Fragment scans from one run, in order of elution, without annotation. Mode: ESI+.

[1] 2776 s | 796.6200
picco 184.010 int. 51
picco 184.985 int. 3
picco 186.007 int. 1
picco 613.592 int. 2
picco 653.549 int. 7
picco 654.607 int. 12
picco 655.599 int. 100
picco 737.530 int. 9

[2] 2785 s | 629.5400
picco 203.143 int. 4
picco 204.194 int. 3
picco 267.314 int. 2
picco 269.216 int. 5
picco 270.195 int. 6
picco 271.198 int. 5
picco 289.278 int. 3
picco 341.299 int. 81
picco 342.282 int. 100
picco 343.285 int. 60
picco 344.268 int. 3
picco 345.261 int. 11
picco 396.350 int. 2
picco 397.306 int. 2
picco 555.615 int. 2
picco 573.474 int. 3
picco 611.605 int. 5
picco 613.347 int. 2

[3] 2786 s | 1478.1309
picco 692.570 int. 3
picco 717.694 int. 3
picco 718.605 int. 100
picco 732.700 int. 13
picco 733.818 int. 3
picco 734.629 int. 21
picco 744.626 int. 26
picco 746.750 int. 3
picco 748.733 int. 4
picco 758.716 int. 4
picco 760.646 int. 98
picco 761.599 int. 5
picco 762.767 int. 4
picco 774.689 int. 14
picco 786.711 int. 4
picco 901.804 int. 4
picco 943.680 int. 12
picco 1419.261 int. 10

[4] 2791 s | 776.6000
picco 184.011 int. 100
picco 184.990 int. 26
picco 185.993 int. 9
picco 292.319 int. 1
picco 364.232 int. 4
picco 385.260 int. 6
picco 387.276 int. 26
picco 390.262 int. 68
picco 391.267 int. 3
picco 392.257 int. 17
picco 413.273 int. 1
picco 416.302 int. 2
picco 418.289 int. 5
picco 577.592 int. 2
picco 591.642 int. 7
picco 635.560 int. 6
picco 733.550 int. 1
picco 758.564 int. 17

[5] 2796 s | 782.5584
picco 184.055 int. 76
picco 496.351 int. 1
picco 577.530 int. 1
picco 599.543 int. 18
picco 627.588 int. 82
picco 641.589 int. 6
picco 722.671 int. 2
picco 723.522 int. 100
picco 724.240 int. 4

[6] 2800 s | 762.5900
picco 184.012 int. 100
picco 185.009 int. 27
picco 186.025 int. 10
picco 378.260 int. 4
picco 385.268 int. 2
picco 577.535 int. 2

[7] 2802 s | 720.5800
picco 184.020 int. 100
picco 184.997 int. 19
picco 186.006 int. 7
picco 280.320 int. 1
picco 478.413 int. 1
picco 479.351 int. 2
picco 480.391 int. 3
picco 577.552 int. 2
picco 578.532 int. 3
picco 579.545 int. 20

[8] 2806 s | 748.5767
picco 184.010 int. 100
picco 184.978 int. 5
picco 185.991 int. 2
picco 266.223 int. 2
picco 364.222 int. 55
picco 364.931 int. 2
picco 385.259 int. 22
picco 390.262 int. 3
picco 607.549 int. 5
picco 650.517 int. 1
picco 705.505 int. 3
picco 730.551 int. 10

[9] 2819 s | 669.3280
picco 277.257 int. 5
picco 283.218 int. 1
picco 295.256 int. 60
picco 311.317 int. 1
picco 339.975 int. 23
picco 544.577 int. 1
picco 545.611 int. 2
picco 557.363 int. 7
picco 595.357 int. 1
picco 612.541 int. 2
picco 613.444 int. 100
picco 614.057 int. 4
picco 650.369 int. 2
picco 651.653 int. 18
picco 652.313 int. 75

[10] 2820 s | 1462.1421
picco 718.566 int. 98
picco 719.600 int. 2
picco 732.589 int. 13
picco 744.600 int. 100
picco 745.508 int. 2
picco 758.608 int. 16
picco 803.762 int. 1
picco 829.752 int. 1
picco 901.592 int. 7
picco 927.656 int. 7
picco 1403.123 int. 5

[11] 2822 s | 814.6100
picco 184.041 int. 100
picco 185.027 int. 24
picco 186.045 int. 6
picco 525.412 int. 1
picco 529.450 int. 1
picco 629.592 int. 11
picco 673.592 int. 3
picco 755.574 int. 5
picco 771.507 int. 3

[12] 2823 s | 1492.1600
picco 718.604 int. 91
picco 732.584 int. 43
picco 744.683 int. 38
picco 745.613 int. 23
picco 746.630 int. 44
picco 747.617 int. 31
picco 748.621 int. 48
picco 758.697 int. 13
picco 759.667 int. 4
picco 760.646 int. 30
picco 761.661 int. 5
picco 762.717 int. 9
picco 774.634 int. 100
picco 788.629 int. 15
picco 901.789 int. 5
picco 929.693 int. 4
picco 957.734 int. 10
picco 1433.253 int. 12

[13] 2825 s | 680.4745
picco 184.068 int. 2
picco 185.995 int. 2
picco 262.245 int. 2
picco 324.263 int. 2
picco 325.385 int. 2
picco 331.298 int. 2
picco 343.306 int. 2
picco 512.317 int. 2
picco 552.109 int. 2
picco 557.700 int. 5
picco 568.493 int. 8
picco 596.486 int. 2
picco 623.437 int. 15
picco 624.520 int. 100
picco 625.486 int. 3
picco 627.299 int. 2
picco 662.497 int. 14
picco 663.476 int. 11

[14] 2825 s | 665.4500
picco 184.073 int. 1
picco 439.198 int. 4
picco 440.203 int. 15
picco 441.206 int. 14
picco 495.261 int. 12
picco 496.265 int. 75
picco 497.268 int. 100
picco 551.325 int. 2
picco 552.328 int. 30
picco 553.331 int. 65
picco 608.390 int. 2
picco 609.391 int. 12
picco 665.447 int. 1

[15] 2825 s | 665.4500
picco 552.340 int. 6
picco 553.338 int. 12
picco 608.455 int. 23
picco 609.385 int. 100
picco 610.006 int. 5

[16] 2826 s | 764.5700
picco 184.023 int. 12
picco 185.037 int. 4
picco 186.023 int. 3
picco 361.260 int. 2
picco 378.293 int. 100
picco 379.370 int. 2
picco 387.302 int. 45
picco 392.344 int. 2
picco 404.290 int. 9
picco 406.319 int. 4
picco 510.364 int. 1
picco 579.560 int. 3
picco 623.564 int. 21
picco 746.608 int. 16

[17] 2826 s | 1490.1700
picco 504.370 int. 2
picco 718.714 int. 3
picco 719.701 int. 3
picco 720.697 int. 2
picco 744.633 int. 73
picco 745.608 int. 52
picco 746.632 int. 100
picco 747.620 int. 3
picco 758.634 int. 14
picco 759.752 int. 5
picco 760.616 int. 15
picco 770.763 int. 2
picco 771.704 int. 5
picco 772.687 int. 6
picco 927.655 int. 6
picco 928.746 int. 4
picco 929.772 int. 5
picco 1431.331 int. 6

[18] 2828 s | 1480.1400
picco 718.589 int. 62
picco 719.636 int. 93
picco 720.604 int. 73
picco 732.630 int. 10
picco 733.639 int. 20
picco 734.645 int. 42
picco 735.634 int. 24
picco 736.669 int. 12
picco 744.677 int. 14
picco 745.652 int. 21
picco 746.655 int. 57
picco 760.617 int. 72
picco 761.632 int. 100
picco 762.617 int. 68
picco 774.643 int. 22
picco 775.714 int. 16
picco 776.723 int. 10
picco 1421.203 int. 19

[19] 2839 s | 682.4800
picco 252.100 int. 6
picco 283.314 int. 11
picco 327.351 int. 5
picco 345.193 int. 19
picco 425.274 int. 8
picco 494.370 int. 6
picco 502.585 int. 100
picco 504.546 int. 9
picco 520.594 int. 22
picco 536.586 int. 58
picco 558.652 int. 52
picco 581.405 int. 6
picco 594.905 int. 5
picco 595.522 int. 6
picco 626.443 int. 25
picco 664.577 int. 51
picco 665.530 int. 37
picco 674.026 int. 17

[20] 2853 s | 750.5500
picco 184.057 int. 21
picco 185.050 int. 6
picco 186.067 int. 5
picco 266.300 int. 3
picco 359.256 int. 10
picco 361.275 int. 17
picco 364.249 int. 100
picco 365.220 int. 5
picco 366.277 int. 1
picco 387.299 int. 40
picco 390.268 int. 66
picco 391.179 int. 1
picco 392.263 int. 39
picco 392.892 int. 1
picco 510.378 int. 1
picco 609.605 int. 12
picco 663.552 int. 4
picco 732.569 int. 30

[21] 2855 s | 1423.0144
picco 703.819 int. 31
picco 704.645 int. 5
picco 705.721 int. 14
picco 706.529 int. 11
picco 717.749 int. 11
picco 718.710 int. 100
picco 719.695 int. 14
picco 720.688 int. 44
picco 732.768 int. 7
picco 888.630 int. 10
picco 901.745 int. 84
picco 903.059 int. 34
picco 903.834 int. 36
picco 917.741 int. 13
picco 1405.137 int. 10

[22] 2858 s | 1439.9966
picco 692.664 int. 5
picco 693.762 int. 3
picco 706.835 int. 5
picco 718.624 int. 9
picco 719.702 int. 19
picco 720.666 int. 100
picco 721.729 int. 44
picco 722.739 int. 12
picco 732.789 int. 5
picco 733.685 int. 3
picco 734.739 int. 24
picco 735.583 int. 5
picco 762.569 int. 2
picco 844.583 int. 2
picco 889.774 int. 3
picco 902.814 int. 3
picco 904.755 int. 4
picco 1381.239 int. 2

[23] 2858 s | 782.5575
picco 184.003 int. 78
picco 184.789 int. 2
picco 341.375 int. 1
picco 496.337 int. 1
picco 526.430 int. 1
picco 599.507 int. 13
picco 627.568 int. 100
picco 628.457 int. 2
picco 641.566 int. 28
picco 722.896 int. 2
picco 723.510 int. 68
picco 724.500 int. 2

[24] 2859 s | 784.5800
picco 184.044 int. 100
picco 185.005 int. 6
picco 186.086 int. 1
picco 599.523 int. 3
picco 600.542 int. 2
picco 601.517 int. 2
picco 627.704 int. 1
picco 628.596 int. 3
picco 629.586 int. 16
picco 643.593 int. 4
picco 723.651 int. 1
picco 724.589 int. 9
picco 725.576 int. 16
picco 741.491 int. 1

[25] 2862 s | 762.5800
picco 184.033 int. 100
picco 185.007 int. 28
picco 186.025 int. 11
picco 378.307 int. 3
picco 505.500 int. 1
picco 577.536 int. 2
picco 719.597 int. 1

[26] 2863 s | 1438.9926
picco 693.777 int. 4
picco 705.711 int. 4
picco 707.722 int. 4
picco 718.611 int. 82
picco 719.622 int. 72
picco 720.611 int. 100
picco 721.697 int. 83
picco 732.499 int. 10
picco 733.687 int. 19
picco 734.673 int. 12
picco 735.712 int. 4
picco 746.808 int. 4
picco 747.649 int. 14
picco 748.632 int. 3
picco 775.754 int. 3
picco 901.645 int. 12
picco 902.710 int. 10
picco 1380.206 int. 9

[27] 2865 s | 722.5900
picco 184.010 int. 100
picco 184.988 int. 31
picco 186.013 int. 12
picco 359.315 int. 4
picco 364.231 int. 12
picco 607.485 int. 6
picco 663.443 int. 95
picco 664.290 int. 2
picco 679.564 int. 1
picco 704.559 int. 2
picco 705.549 int. 2

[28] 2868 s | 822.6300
picco 184.021 int. 100
picco 184.989 int. 13
picco 186.031 int. 3
picco 511.440 int. 1
picco 637.664 int. 2
picco 639.648 int. 1
picco 681.602 int. 3
picco 763.556 int. 3

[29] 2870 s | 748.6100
picco 184.045 int. 100
picco 185.038 int. 26
picco 186.039 int. 10
picco 364.266 int. 9
picco 385.276 int. 3
picco 705.480 int. 2
picco 730.647 int. 2

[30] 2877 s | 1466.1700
picco 706.690 int. 2
picco 718.667 int. 3
picco 719.749 int. 6
picco 720.614 int. 86
picco 721.622 int. 6
picco 722.717 int. 2
picco 732.663 int. 2
picco 734.722 int. 13
picco 745.807 int. 5
picco 746.632 int. 100
picco 747.622 int. 12
picco 748.610 int. 8
picco 760.611 int. 17
picco 844.631 int. 3
picco 903.041 int. 2
picco 903.790 int. 7
picco 929.656 int. 8
picco 1407.150 int. 7

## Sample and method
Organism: Homo sapiens
MS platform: LTQ Orbitrap Velos
Preparation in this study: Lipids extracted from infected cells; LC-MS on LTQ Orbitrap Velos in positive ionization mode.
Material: cells
Time: 12 h post-infection
Dose: MOI 5
Strain: 2B4
Method: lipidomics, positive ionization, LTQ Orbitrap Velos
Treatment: mock infection
Dataset: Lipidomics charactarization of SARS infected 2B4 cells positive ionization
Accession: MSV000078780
